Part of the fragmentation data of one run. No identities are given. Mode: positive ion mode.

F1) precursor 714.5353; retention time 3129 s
184.0804=100 573.6544=14 654.8379=6 696.1710=5 683.5433=5 664.5725=4 556.5465=3 655.7970=3 166.1767=3 476.3589=2 452.4615=2 375.3470=2 295.1520=2 526.5487=2

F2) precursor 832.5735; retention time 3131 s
183.9609=100 745.5336=44 222.0054=8 611.6161=5 800.7095=5 528.3484=4 535.3982=3 773.4735=3 649.3955=3 814.6943=3 524.3883=3 385.3759=2 310.0423=2 508.4468=2 463.2912=2 439.4226=2 565.7045=2 570.3677=2

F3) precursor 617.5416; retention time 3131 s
95.0844=100 617.5416=92 109.0998=65 123.1152=35 97.1000=26 121.0996=25 135.1150=17 137.1306=15 107.0842=14 277.2490=14 93.0687=13 111.1154=11 149.1301=10 147.1147=7 161.1303=7 133.0994=7 151.1460=7 175.1457=6 99.0792=5 267.2652=5 177.1609=5 125.0946=4

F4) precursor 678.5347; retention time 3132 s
678.5334=100 184.0022=69 562.6954=68 667.3317=64 412.3008=51 533.7924=48 295.2906=42 622.6845=30 129.9611=30 636.0780=30 331.0055=18 454.8685=18 560.4515=18 515.3734=18 535.6089=17 651.1958=17 505.5469=17 380.7593=16 435.3793=14 237.0108=12 492.8480=11 536.6439=7

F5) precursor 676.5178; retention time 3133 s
184.0947=100 578.4432=29 653.3828=22 658.4062=20 657.3214=16 550.0797=14 133.8964=9 477.5338=9 659.3190=8 368.2630=7 579.8868=7 526.5029=6 208.9748=6 257.0912=6 655.6973=6 584.9820=6 413.3726=6 156.8824=5 605.2510=4 489.7372=3

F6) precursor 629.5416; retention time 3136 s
341.3003=100 629.5409=88 95.0843=73 109.0997=52 121.0995=47 93.0687=29 107.0841=27 123.1153=24 135.1149=24 97.0999=23 395.3109=14 119.0839=12 105.0685=12 149.1302=12 133.0992=11 111.1153=11 137.1305=11 97.0635=11 131.0838=10 267.2638=10 173.1304=10 91.0529=10

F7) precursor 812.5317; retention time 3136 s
184.0704=100 207.9950=13 341.3003=13 627.5223=7 185.0737=2 605.5234=2 109.0999=2 119.0834=2

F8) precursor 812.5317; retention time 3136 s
794.6664=100 627.6263=96 753.5977=72 183.9822=59 769.4674=38 507.5369=30 671.7966=28 714.6926=26 645.8702=23 629.5614=21 209.0202=21 608.7112=16 799.6707=15 500.0828=12 208.0295=12 752.4803=12 795.8440=12 264.1747=11 513.9092=10 724.4730=9 354.1847=9 657.6996=8

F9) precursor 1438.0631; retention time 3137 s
732.6141=100 706.5858=92 746.6055=15 720.6177=13 707.6279=7 889.6368=6 1379.0735=6 915.8208=6 731.6803=5 730.6870=4 733.6102=3

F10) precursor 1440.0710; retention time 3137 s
733.6234=100 707.6281=88 706.6212=80 732.6396=79 734.6353=25 708.6064=20 747.6262=16 720.6415=13 721.6173=13 746.6016=11 1380.1931=8 916.6970=7 890.6519=6 889.6440=4 1381.1189=4 748.7222=4 915.6937=4 722.6924=3 917.6504=3

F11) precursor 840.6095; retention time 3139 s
184.0818=100 655.7509=98 654.8597=51 822.7230=49 781.4514=38 808.6675=24 742.7432=24 823.6512=19 548.3765=19 699.8959=18 556.3038=16 778.5311=13 755.7239=11 459.3279=11 492.5078=10 217.2618=10 719.3591=10 737.2975=9 491.5006=9 610.4991=9 572.5437=8 441.3045=8

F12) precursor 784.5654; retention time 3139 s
183.9755=100 184.9532=33 185.9962=16 262.0020=7 725.7087=6 766.6377=2 358.3599=2

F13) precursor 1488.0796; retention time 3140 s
782.5768=100 706.5653=74 756.5388=26 732.5817=21 796.5864=15 720.5676=8 965.6569=7 1429.1539=6 889.7004=5 783.5673=4 746.7303=4 770.6052=3 707.5455=2 757.5174=2

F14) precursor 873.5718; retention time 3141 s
613.6576=100 591.5875=39 549.7515=36 283.0965=34 855.7432=29 264.3011=14 531.6573=14 864.5422=14 603.6742=14 589.7737=13 631.6403=13 587.2806=11 590.9771=10 351.1190=10 711.5007=9 261.0123=9 284.0544=8 811.4628=8 184.0382=7 457.3926=6 557.6561=6 690.6863=6

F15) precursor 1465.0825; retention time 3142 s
732.6293=100 733.5997=30 746.6226=15 915.6963=6 747.6279=5 1405.0942=2 916.7091=2

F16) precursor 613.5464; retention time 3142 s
255.2281=100 283.2590=90 284.2623=87 256.2313=73 91.0530=13 119.0838=13 133.0992=10 501.2390=10 121.0996=9 269.2224=9 95.0842=8 105.0684=7 93.0691=7 131.0840=7 97.0998=6 109.0997=6 171.1142=6 500.2323=5 521.5026=5 520.5007=5 287.2343=5 107.0834=4

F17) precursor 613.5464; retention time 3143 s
269.2133=100 283.2783=56 284.2713=52 255.1955=51 256.1831=32 203.2079=32 309.2718=24 287.2870=22 271.2534=15 327.3413=14 253.2636=12 381.3910=11 171.1395=9 213.1969=9 131.1004=9 291.2679=8 343.2965=8 185.1157=8 189.1055=7 183.1605=7 187.1807=6 173.1725=6

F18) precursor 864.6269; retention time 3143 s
540.6147=100 702.6469=19 846.6168=16 522.6155=15 805.6410=12 733.7354=7 679.6938=7 804.3951=6 681.6167=4 820.3224=3 582.5938=3 464.1667=3 476.3889=3 856.5223=2 732.7054=2 766.5592=2 829.6753=2 729.7301=2

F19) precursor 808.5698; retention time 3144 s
184.0272=100 749.5996=13 628.3937=6 185.1901=5 791.1453=3 734.3694=3 721.8083=3 625.6100=2

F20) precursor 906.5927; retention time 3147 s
874.6312=100 664.6492=85 869.5841=83 877.6356=81 889.6938=77 183.9893=76 732.9368=76 272.1580=71 594.4192=70 644.1932=66 744.4678=63 765.6588=56 848.8418=52 328.8146=40 846.2512=39 674.4739=34 888.5610=34 650.5720=33 534.3853=32 603.3103=27 720.6184=24 170.9675=21

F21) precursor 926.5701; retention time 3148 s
283.0235=100 666.6656=92 908.7386=90 644.5400=60 909.8634=49 826.9270=49 907.6383=39 546.5724=31 765.8416=28 744.5259=28 665.6806=27 796.5110=27 756.6222=24 747.8849=24 602.4395=21 693.6104=18 358.2420=18 867.2153=17 547.3510=17 610.6550=15 670.6730=14 265.1207=13

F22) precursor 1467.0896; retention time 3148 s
733.6072=100 734.5933=97 732.5695=44 735.5757=40 747.5950=14 748.5948=13 917.7340=8 1408.1636=7 749.5582=6 746.5997=6 916.6704=6 918.7058=3

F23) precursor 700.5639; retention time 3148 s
264.2648=100 184.0708=17 282.2749=13 252.2649=10 520.5001=5 146.9798=4 641.4399=3 502.4921=3 495.4694=3

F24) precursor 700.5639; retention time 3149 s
641.5474=100 682.6935=43 520.7968=7 640.6693=7 398.3564=5 184.0197=5 538.8060=5 517.6047=4 626.6197=3 681.8647=3 434.4348=3 495.5594=3 270.7173=2

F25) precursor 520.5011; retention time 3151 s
264.2649=100 282.2751=20 252.2651=13 502.4901=3 520.4991=3 256.2600=3

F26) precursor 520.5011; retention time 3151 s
502.5713=100 264.2180=77 282.2951=27 341.7660=6 311.0841=4 390.2319=4 247.2423=3 490.5851=2 310.3628=2

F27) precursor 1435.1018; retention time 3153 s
915.6251=100 732.5671=76 703.6064=65 746.7147=10 702.5864=10 733.4730=6 717.6890=4 916.6533=3 1375.9958=3 729.6711=2 728.6106=2 886.7019=2

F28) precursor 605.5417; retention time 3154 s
605.5424=100 95.0843=81 109.0997=56 97.0999=39 123.1152=28 111.1153=19 121.0995=19 135.1149=18 265.2487=13 293.2792=12 137.1305=12 149.1302=11 107.0841=7 93.0686=7 151.1461=7 239.2332=6 163.1459=5 267.2642=4 165.1611=4 125.1306=4 247.2384=4 275.2689=4

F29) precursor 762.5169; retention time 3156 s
184.0705=100 577.5103=14 185.0740=12 186.0749=4 621.4751=3 703.4572=2

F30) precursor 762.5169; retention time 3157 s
719.5270=100 183.9507=82 703.5110=61 664.5349=49 744.5775=43 577.6893=28 621.6953=23 185.0292=18 745.1794=15 501.2751=14 394.3782=11 681.8927=10 464.3116=10 482.6654=9 732.6742=8 479.4683=7 632.5630=7 186.1294=6 478.4978=6 562.2932=6 582.5277=6 574.6287=5

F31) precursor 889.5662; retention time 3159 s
283.0298=100 629.5177=66 284.0141=62 285.0831=59 547.8022=55 791.7312=45 607.8363=44 692.5033=41 870.7843=39 566.9166=26 871.7384=25 564.7446=20 687.7970=15 355.2314=13 846.8037=12 818.4478=10 780.8099=9 706.3268=9

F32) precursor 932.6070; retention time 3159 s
874.7424=100 914.8275=54 804.0634=50 848.8069=44 915.7710=40 872.9182=38 471.4489=33 821.3994=30 753.3774=26 326.1899=24 877.5548=22 913.9324=22 250.1912=20 802.9380=19 782.3160=19 734.7253=19 546.4911=19 875.9233=18 830.3258=18 287.1088=17 587.2073=16 812.6519=15

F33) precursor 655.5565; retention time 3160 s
95.0844=100 91.0531=80 119.0840=66 105.0685=62 109.0998=55 93.0687=50 133.0994=48 131.0838=30 107.0842=28 121.0996=28 97.1000=26 123.1153=26 147.1148=22 203.1765=20 117.0683=19 145.0993=19 135.1150=17 161.1304=14 655.5568=13 111.1154=10 99.0792=9 137.1305=9

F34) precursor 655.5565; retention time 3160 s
371.2654=100 341.2782=64 297.2294=21 203.0930=16 315.2348=15 353.2699=14 267.2471=14 215.1041=13 581.5724=11 145.0072=11 201.0753=10 325.3762=9 175.1369=8 159.0511=8 255.1006=7 171.1326=7 173.1736=7 213.0778=7 227.0558=6 229.1499=6 563.5874=6 387.2978=6

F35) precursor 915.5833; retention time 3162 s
655.5806=100 732.6863=28 371.2939=11 656.1834=6 897.2695=6 898.6339=5 653.6058=4 631.3505=4 746.7902=3 632.3063=3 872.4684=2 657.0372=2 341.3326=2 571.4536=2

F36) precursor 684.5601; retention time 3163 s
265.2683=100 264.2649=92 266.2716=34 253.2685=13 252.2651=12 283.2785=11 282.2750=10 284.2815=4 506.5127=4 254.2713=3 522.5069=3 257.2635=2 504.5009=2 256.2600=2

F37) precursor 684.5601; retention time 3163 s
503.5996=100 265.1853=58 264.2669=57 502.5059=48 504.7021=44 505.5535=42 521.7348=28 491.7744=13 266.3340=13 446.3043=12 665.4114=10 522.6776=10 506.6167=8 560.3445=6 344.7904=6 492.7104=6 524.7246=5 490.3539=4 256.2602=4 384.0296=3 257.2246=3 366.1061=2

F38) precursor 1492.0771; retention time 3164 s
732.5645=100 759.5978=72 760.6288=63 733.5947=59 758.6965=50 734.6873=22 757.6655=13 772.6317=12 746.6106=10 774.7757=10 747.6823=10 942.7574=9 1433.3043=8 773.7336=8 1432.1718=8 784.5800=7 786.7631=6 941.6917=4 735.6567=4 785.7708=4 916.7731=4 915.7865=4

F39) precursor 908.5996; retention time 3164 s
890.8193=100 849.7589=100 850.6638=61 746.6268=42 281.2964=30 848.5270=28 283.2419=28 357.1695=26 852.4031=26 624.7108=22 666.7095=22 785.2167=21 312.3553=19 778.6742=18 360.1755=18 353.3535=16 359.3200=16 569.3190=15 653.6392=15 184.1899=14 651.3801=11 451.2449=11

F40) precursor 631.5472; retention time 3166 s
342.3036=100 631.5491=87 95.0843=87 343.3058=58 341.3003=56 109.0997=52 93.0687=49 121.0995=49 97.1000=37 107.0840=29 123.1152=29 135.1149=28 96.0877=24 110.1032=19 122.1030=17 94.0718=17 149.1302=17 108.0876=16 111.1153=14 206.1949=13 205.1926=12 105.0686=11

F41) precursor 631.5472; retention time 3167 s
342.3452=100 343.2995=55 341.3064=43 272.2802=16 293.3133=8 265.3289=6 145.0425=6 469.3637=6 271.2270=6 507.6185=4 613.4720=4 389.2484=4 603.5323=4 297.2941=4 150.1887=4 397.1822=3 477.3010=3 289.3077=3 347.2195=3 602.1910=3 264.2815=3 436.1013=2

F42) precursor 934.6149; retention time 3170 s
629.6770=100 916.9554=16 283.2004=10 852.6610=9 902.7357=9 818.0775=9 899.5913=7 693.7899=5 734.6445=4 811.1725=4 876.7239=4 263.2862=4 915.8645=3 714.5316=3 740.3225=3 363.4445=3 658.8138=3 386.6875=3 875.6101=3 794.7295=3 778.4863=3 692.5414=3

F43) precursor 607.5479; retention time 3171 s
607.5472=100 95.0843=55 109.0997=34 97.0999=26 96.0876=19 121.0995=18 135.1147=17 110.1030=16 123.1151=16 111.1153=13 266.2521=10 98.1032=10 136.1184=9 265.2485=9 149.1301=8 124.1182=8 122.1027=7 137.1305=6 112.1186=6 150.1336=5 107.0841=5 248.2415=5

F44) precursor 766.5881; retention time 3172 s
184.0723=100 345.0748=31 707.6317=28 584.6002=23 501.2765=22 557.3064=18 185.1349=16 745.9825=15 333.2328=12 729.6171=11 709.2946=10 739.4608=9 330.0105=8 734.5385=8 470.4224=7 748.6379=6 620.4039=6 630.9423=6 473.5109=6 498.4610=5 412.3737=5 244.1500=5

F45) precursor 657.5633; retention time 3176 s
657.5628=100 95.0843=54 91.0531=33 109.0997=31 105.0685=29 119.0839=28 93.0687=22 133.0990=21 96.0876=18 123.1153=18 120.0871=17 97.0999=16 107.0841=13 92.0563=13 121.0995=12 110.1029=12 134.1026=11 106.0714=11 147.1145=11 203.1772=11 131.0836=10 135.1147=10

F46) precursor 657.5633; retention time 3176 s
372.3079=100 373.2792=74 342.2919=60 341.2819=46 371.3468=44 343.3682=33 298.3300=27 601.5559=25 216.1490=23 565.5535=21 215.2636=20 145.1263=20 201.1123=19 203.2320=19 316.3942=19 171.1020=18 583.7173=17 256.3050=17 204.2507=16 315.2993=15 354.3408=15 297.2499=13

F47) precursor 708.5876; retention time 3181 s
184.0705=100 185.0741=30 186.0748=20 124.9980=2

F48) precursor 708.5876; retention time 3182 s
184.0722=100 185.1253=27 186.0209=20 269.2911=8 612.4199=6 333.9875=4 696.2273=4 420.9841=3 661.8978=2 401.8566=2

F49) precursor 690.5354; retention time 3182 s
630.7157=100 631.5448=29 295.2078=20 321.3046=18 549.4745=17 184.0803=13 583.4956=9 557.1854=8 369.1136=7 459.6868=5 211.1617=5 669.3130=4 455.1445=4

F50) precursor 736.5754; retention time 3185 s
184.0368=100 185.0285=15 186.0552=13 187.0083=5 482.4405=4 718.8115=3 677.6582=3 484.5041=2 483.5438=2

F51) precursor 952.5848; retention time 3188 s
758.7010=100 692.5374=17 281.2630=16 934.9625=15 610.5719=12 549.3280=12 935.9268=11 628.9181=9 894.7817=8 605.5940=7 690.6213=7 482.2071=6 786.4331=6 439.3075=5 309.3054=5 854.4342=5 892.7833=5 356.0001=5 848.4567=5 227.1587=5 613.2555=5 521.2721=4

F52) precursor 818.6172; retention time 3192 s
184.0054=100 800.8276=66 633.6761=52 759.6235=45 636.2527=16 185.0536=15 760.6620=14 732.7163=14 632.3960=12 809.9548=11 801.5945=9 635.4059=9 605.6611=9 185.9941=8 720.6523=8 745.6350=8 552.3878=8 561.6948=8 772.5281=7 576.2126=7 476.4498=6 478.2621=6

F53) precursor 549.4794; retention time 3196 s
549.4800=100 95.0844=73 109.0998=47 135.1150=33 121.0996=32 97.1000=31 123.1152=28 111.1154=18 137.1306=16 237.2179=16 149.1304=15 211.2023=12 265.2490=10 239.2337=9 107.0841=9 93.0688=9 151.1461=7 219.2074=6 163.1458=5 153.1253=5 247.2378=4 125.1309=3

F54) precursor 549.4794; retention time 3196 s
313.2278=100 219.2115=59 237.2772=54 475.6757=49 491.3617=40 238.9776=37 493.3662=28 531.6227=25 163.0199=24 392.3153=24 149.1803=23 209.0583=21 247.2538=21 227.1367=20 275.2636=16 285.3467=16

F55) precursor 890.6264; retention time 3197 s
831.4310=100 873.8590=71 631.6526=52 706.9597=46 419.3396=45 845.8051=41 286.2658=37 832.5112=36 567.2861=30 780.8857=27 628.7010=26 708.6359=25 861.2047=24 761.1414=24 736.7198=24 614.1657=24 283.1414=21 607.8080=21 183.9162=21 872.6244=21 384.3350=20 708.0007=19

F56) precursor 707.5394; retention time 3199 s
184.1036=100 689.6821=17 529.5615=15 546.6827=9 185.0295=3 381.3528=3 326.1739=2

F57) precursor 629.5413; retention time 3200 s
629.5409=100 341.3002=49 95.0843=19 109.0997=13 121.0995=10 93.0686=9 107.0841=9 135.1149=7 123.1150=7 205.1918=7 97.0999=6 267.2644=6 271.2380=5 163.1458=4 395.3100=4 111.1152=4 105.0684=3 91.0530=3 289.2482=3 119.0839=3 131.0836=3 137.1307=3

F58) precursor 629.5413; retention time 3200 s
341.3059=100 345.3074=16 271.2265=9 342.3315=7 339.2428=6 289.2413=4 555.6477=4 343.2689=3 347.2502=3 267.2011=3 163.1278=2

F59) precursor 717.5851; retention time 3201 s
183.9884=100 185.0122=23 701.5006=15 464.2915=10 261.2903=5 710.1355=5 160.7971=3 682.8527=3 657.9066=3 644.8629=3 367.9384=2 478.5026=2

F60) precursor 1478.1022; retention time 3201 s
758.6041=100 720.6224=87 772.6228=16 759.6423=13 734.6152=12 718.6718=11 941.6826=11 942.7446=9 719.6613=9 760.7136=8 943.7809=7 746.7109=7 733.6331=6 732.6404=6 1419.0856=5 717.7279=5 903.6179=4 745.6933=4 744.6084=4 773.6023=2 721.7239=2

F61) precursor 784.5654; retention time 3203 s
184.0040=100 185.0016=31 185.9990=13 725.5919=7

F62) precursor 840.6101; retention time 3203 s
655.6552=100 822.6764=48 699.6962=44 781.5815=30 780.6710=23 657.6467=20 686.0072=11 184.0010=10 586.6040=10 558.4000=9 654.6116=9 742.5985=8 556.3361=8 752.6213=8 823.6693=7 729.3853=6 263.9049=6 542.6277=6 804.4620=6 755.5718=6 584.4750=6 782.5624=6

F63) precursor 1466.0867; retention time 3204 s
733.5834=100 732.5869=93 759.5924=24 734.6597=20 706.6449=18 758.5933=17 707.5612=16 747.6013=15 746.5961=14 1406.1354=8 760.5852=6 916.7474=6 915.6830=5 942.7009=4 705.8083=3 773.6688=3 1407.0942=3 943.6548=3 748.6577=3 708.6053=3 941.7870=3 721.6293=3

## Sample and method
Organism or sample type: Homo sapiens
Mass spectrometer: LTQ Orbitrap Velos
Study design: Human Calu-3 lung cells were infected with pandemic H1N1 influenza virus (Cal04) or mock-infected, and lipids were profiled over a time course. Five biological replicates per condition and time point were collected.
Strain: Calu-3
Extract: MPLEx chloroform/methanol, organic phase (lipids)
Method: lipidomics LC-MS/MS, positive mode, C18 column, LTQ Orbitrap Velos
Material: cultured lung cells, lipid extract
Time: 24 h
Treatment: pandemic H1N1 influenza virus (Cal04)
Project: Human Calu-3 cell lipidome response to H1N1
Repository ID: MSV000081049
